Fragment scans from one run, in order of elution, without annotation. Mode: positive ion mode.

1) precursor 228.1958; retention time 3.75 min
mz	RelativeIntensity
228.1956	7
212.2221	8
193.1580	30
175.1477	47
133.1019	7
119.0855	10
111.0798	11
109.1013	40
105.0703	7
97.1011	12
97.0648	8
95.0857	98
93.0700	8
91.0544	12
83.0851	28
81.0697	61
79.0545	9
69.0705	17
67.0546	100
57.0700	7
55.0545	56
53.0023	7

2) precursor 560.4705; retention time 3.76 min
mz	RelativeIntensity
560.4731	16
537.3995	8
534.4465	9
533.4404	33
532.4368	94
517.4153	10
516.4125	32
515.4117	100
432.2336	11
405.2137	4
404.2094	18
388.1842	17
387.1783	71
267.1216	8

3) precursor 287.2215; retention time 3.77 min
mz	RelativeIntensity
111.1165	100
106.0733	6
105.0702	10
69.0700	88
55.0543	14
53.0023	9

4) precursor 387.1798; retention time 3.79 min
mz	RelativeIntensity
121.0647	11
119.0497	13
105.0702	100
103.0545	7
93.0700	11
91.0543	11
79.0545	11
69.0336	6
53.0390	7

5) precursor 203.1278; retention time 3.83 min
mz	RelativeIntensity
185.1173	12
129.0543	6
111.0441	100
105.0702	5
101.0597	64
87.0441	7
83.0492	4
59.0494	21
57.0700	6

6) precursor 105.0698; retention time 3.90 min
mz	RelativeIntensity
105.0703	100
103.0546	18
79.0546	28
53.0385	11

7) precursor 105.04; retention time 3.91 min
mz	RelativeIntensity
103.0546	58
79.0544	100
53.0389	47

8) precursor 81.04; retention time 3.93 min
mz	RelativeIntensity
54.0343	100
53.9977	46

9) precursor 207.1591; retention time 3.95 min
mz	RelativeIntensity
131.1074	4
89.0596	16
73.0650	100
59.0494	18
57.0700	4

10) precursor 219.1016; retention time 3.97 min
mz	RelativeIntensity
119.0494	100
91.0540	46
83.0490	28
65.0387	11
55.0547	11

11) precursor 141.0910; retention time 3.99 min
mz	RelativeIntensity
141.0913	18
123.0810	43
112.0870	11
95.0856	100
95.0609	4
93.0700	4
85.0762	6
85.0286	4
67.0545	47
55.0543	14

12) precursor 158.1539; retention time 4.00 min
mz	RelativeIntensity
158.1531	100
102.0911	39
57.0702	14
53.0023	3

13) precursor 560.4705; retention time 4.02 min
mz	RelativeIntensity
560.4736	28
538.3947	5
537.4003	12
534.4459	10
533.4405	33
532.4371	90
517.4158	10
516.4125	33
515.4120	100
432.2423	5
404.2090	5
388.1852	6
387.1781	25
169.0849	6
158.1546	6

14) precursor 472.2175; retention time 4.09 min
mz	RelativeIntensity
279.1567	8
261.1490	10
165.0909	100
137.0962	10
109.1014	4
86.0961	23
67.0544	4

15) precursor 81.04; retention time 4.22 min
mz	RelativeIntensity
54.0343	100
53.9978	40

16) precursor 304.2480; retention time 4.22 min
mz	RelativeIntensity
199.1684	12
111.1165	100
69.0701	64
55.0544	10
53.0024	5

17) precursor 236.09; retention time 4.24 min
mz	RelativeIntensity
212.8980	52
189.8799	100
171.8693	4
161.0601	13
133.0640	5
64.9275	24
62.9294	24

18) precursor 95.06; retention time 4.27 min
mz	RelativeIntensity
95.0600	13
54.0343	85
53.9978	100

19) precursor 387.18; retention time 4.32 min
mz	RelativeIntensity
175.1489	9
133.1016	7
121.0644	10
119.0858	7
119.0495	19
105.0701	100
103.0542	7
93.0699	10
91.0543	13
79.0544	11
69.0336	6
53.0389	7

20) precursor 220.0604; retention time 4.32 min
mz	RelativeIntensity
220.0596	100
210.8998	6
196.8829	13
192.0650	76
187.8830	30
174.0553	53
173.0469	6
146.0603	42
145.0643	32
118.0654	42
117.0570	11
116.0497	16
115.0544	16
91.0544	38
89.0381	19
62.9290	13

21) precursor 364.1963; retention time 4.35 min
mz	RelativeIntensity
311.1489	5
265.1450	5
159.0301	7
153.1276	84
141.0178	28
135.1167	100
107.0855	93
105.0703	11
95.0855	38
95.0125	16
93.0700	69
91.0543	33
85.0286	21
81.0697	13
79.0546	14
73.0282	8
71.0128	6
69.0699	5
67.0545	13
65.0387	5
55.0547	6
53.0389	8

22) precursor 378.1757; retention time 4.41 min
mz	RelativeIntensity
185.1173	17
167.1070	100
149.0954	7
139.1124	6
129.0182	7
121.1013	55
107.0856	5
105.0702	5
95.0858	11
93.0701	39
91.0545	10
85.0278	6
81.0697	17
79.0539	18
67.0546	8
53.0389	4

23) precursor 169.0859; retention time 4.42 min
mz	RelativeIntensity
169.0850	66
151.0751	17
127.0751	61
123.0807	46
111.0443	100
109.0646	47
99.0802	11
85.0650	14
81.0697	23
79.0538	7
69.0336	32

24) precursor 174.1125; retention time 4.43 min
mz	RelativeIntensity
156.1016	82
132.1025	19
128.1068	33
109.9492	6
100.0393	56
90.0547	5
86.0967	100
72.0444	23
69.0699	9
64.9274	5
57.0701	22

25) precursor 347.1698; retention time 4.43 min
mz	RelativeIntensity
265.1449	7
171.1390	6
153.1277	66
141.0179	32
135.1168	90
107.0856	100
105.0699	14
95.0856	36
95.0126	20
93.0700	71
91.0544	37
85.0285	15
81.0698	15
79.0538	10
73.0288	5
67.0544	15
55.0543	7
53.0391	11

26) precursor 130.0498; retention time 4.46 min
mz	RelativeIntensity
130.0502	12
84.0444	100
56.0497	11

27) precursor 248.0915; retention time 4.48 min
mz	RelativeIntensity
130.0501	81
102.0548	13
91.0544	69
84.0445	100
65.0388	5
56.0499	10

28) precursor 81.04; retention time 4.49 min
mz	RelativeIntensity
54.0343	100
53.9978	39

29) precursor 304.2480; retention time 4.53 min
mz	RelativeIntensity
199.1686	14
111.1165	100
85.0287	18
69.0701	71
55.0545	14
53.0025	5

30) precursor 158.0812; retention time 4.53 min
mz	RelativeIntensity
140.1071	14
102.0912	21
83.0494	100
57.0703	13
55.0545	67

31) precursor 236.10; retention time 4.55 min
mz	RelativeIntensity
212.8979	53
195.0871	4
189.8799	100
171.8712	6
64.9275	22
62.9294	24

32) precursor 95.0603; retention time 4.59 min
mz	RelativeIntensity
95.0600	21
54.0343	64
53.9977	100

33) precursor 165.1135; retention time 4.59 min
mz	RelativeIntensity
165.1132	26
148.0867	59
124.0865	53
107.0603	100
83.0607	9
66.0340	35

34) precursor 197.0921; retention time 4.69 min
mz	RelativeIntensity
180.0636	8
105.0334	100
70.0654	10
53.0389	15

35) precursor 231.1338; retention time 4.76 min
mz	RelativeIntensity
190.0488	4
189.1228	7
162.0551	11
126.0915	60
84.0810	100

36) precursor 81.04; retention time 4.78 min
mz	RelativeIntensity
54.0343	100
53.9978	31

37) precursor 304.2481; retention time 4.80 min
mz	RelativeIntensity
199.1686	12
111.1165	100
69.0701	77
55.0544	13
53.0024	5

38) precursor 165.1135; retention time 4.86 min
mz	RelativeIntensity
165.1127	34
148.0869	57
124.0866	56
107.0602	100
83.0599	9
66.0340	38

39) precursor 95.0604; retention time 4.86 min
mz	RelativeIntensity
95.0600	27
54.0342	67
53.9977	100

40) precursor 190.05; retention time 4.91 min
mz	RelativeIntensity
190.0508	49
162.0548	100
116.0495	26
89.0387	23

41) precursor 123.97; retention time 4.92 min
mz	RelativeIntensity
96.0443	10
83.0601	96
82.9453	100

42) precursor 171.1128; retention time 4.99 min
mz	RelativeIntensity
171.1135	86
154.0867	5
130.0500	8
126.0916	4
125.1077	100
112.0765	6
108.0805	11
84.0804	8
84.0445	20
72.0446	10
57.0575	12
55.0543	4

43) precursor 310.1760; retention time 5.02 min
mz	RelativeIntensity
265.1163	13
248.0901	7
247.1085	5
147.0769	10
136.0754	12
130.0502	100
129.0655	14
91.0544	42
85.0286	13
84.0445	68
83.0601	7
56.0499	4

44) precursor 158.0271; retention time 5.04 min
mz	RelativeIntensity
158.0267	100
140.0163	5
113.0295	56
112.0219	20
98.0601	4
85.0107	4
83.0492	8
70.9952	5
70.0649	2
55.0547	7

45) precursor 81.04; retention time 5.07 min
mz	RelativeIntensity
54.0343	100
53.9977	41

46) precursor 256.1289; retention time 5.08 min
mz	RelativeIntensity
239.1413	5
238.1203	6
214.1171	12
210.1234	34
193.1350	5
168.1130	39
165.1392	5
151.0871	67
97.0394	7
84.0810	100
82.0652	4
56.0497	12

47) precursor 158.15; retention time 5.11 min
mz	RelativeIntensity
158.1537	4
140.0163	7
113.0294	100
112.0219	40
85.0109	5
70.9948	8

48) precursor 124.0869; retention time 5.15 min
mz	RelativeIntensity
124.0867	100
119.8907	3
110.0356	3
109.0526	3
83.0607	17
82.9451	22

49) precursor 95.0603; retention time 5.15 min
mz	RelativeIntensity
95.0609	27
54.0343	72
53.9977	100

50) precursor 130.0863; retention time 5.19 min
mz	RelativeIntensity
130.0868	54
112.0757	100
94.0649	4
84.0810	49
73.0283	9
67.0544	7
58.0656	14

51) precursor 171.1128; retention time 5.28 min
mz	RelativeIntensity
171.1135	76
130.0854	4
130.0504	6
125.1078	100
108.0806	10
89.0707	5
84.0804	10
84.0447	10
72.0446	10
57.0575	11

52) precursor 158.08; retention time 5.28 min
mz	RelativeIntensity
140.0164	8
113.0294	100
112.0218	41
85.0107	7
70.9952	6

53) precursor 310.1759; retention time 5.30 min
mz	RelativeIntensity
265.1159	12
248.0909	8
247.1076	5
147.0769	11
136.0755	14
130.0502	100
129.0655	13
101.0714	4
91.0544	43
85.0287	4
84.0445	69
83.0602	6

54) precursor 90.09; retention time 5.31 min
mz	RelativeIntensity
90.0913	54
72.0805	100
70.0649	11

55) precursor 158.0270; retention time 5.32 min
mz	RelativeIntensity
158.0268	100
140.0163	5
113.0295	69
112.0219	26
85.0109	4
70.9949	4

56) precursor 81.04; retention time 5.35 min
mz	RelativeIntensity
54.0342	100
53.9977	37

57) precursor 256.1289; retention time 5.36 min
mz	RelativeIntensity
214.1201	9
210.1236	38
185.2177	4
173.8725	4
168.1128	44
153.0597	5
151.0867	65
112.0364	5
84.0810	100
67.0544	4
56.0498	17

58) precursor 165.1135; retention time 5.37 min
mz	RelativeIntensity
165.1132	30
148.0869	57
140.0572	5
124.0867	62
107.0604	100
83.0607	9
66.0341	35

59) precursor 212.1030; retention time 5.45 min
mz	RelativeIntensity
194.0932	5
170.0925	17
166.0972	26
124.0867	100
123.0108	13
109.0764	37
97.0757	6
96.0684	18
95.0600	9
90.0912	8
88.0752	5
83.0601	24
81.0447	5
72.0811	12
68.0497	6
58.0655	20
56.0498	6

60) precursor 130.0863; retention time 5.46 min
mz	RelativeIntensity
130.0865	45
112.0756	100
95.0486	5
84.0809	47
73.0282	7
67.0544	7
58.0656	18

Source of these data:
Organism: Homo sapiens
Acquired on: Q Exactive
Extract: chloroform/methanol/water (1:3:1)
Method: pHILIC, Q Exactive, positive mode MS/MS
Material: urine
Clinical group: resistant hypertension patients
Smoking: ExSmoker
Study: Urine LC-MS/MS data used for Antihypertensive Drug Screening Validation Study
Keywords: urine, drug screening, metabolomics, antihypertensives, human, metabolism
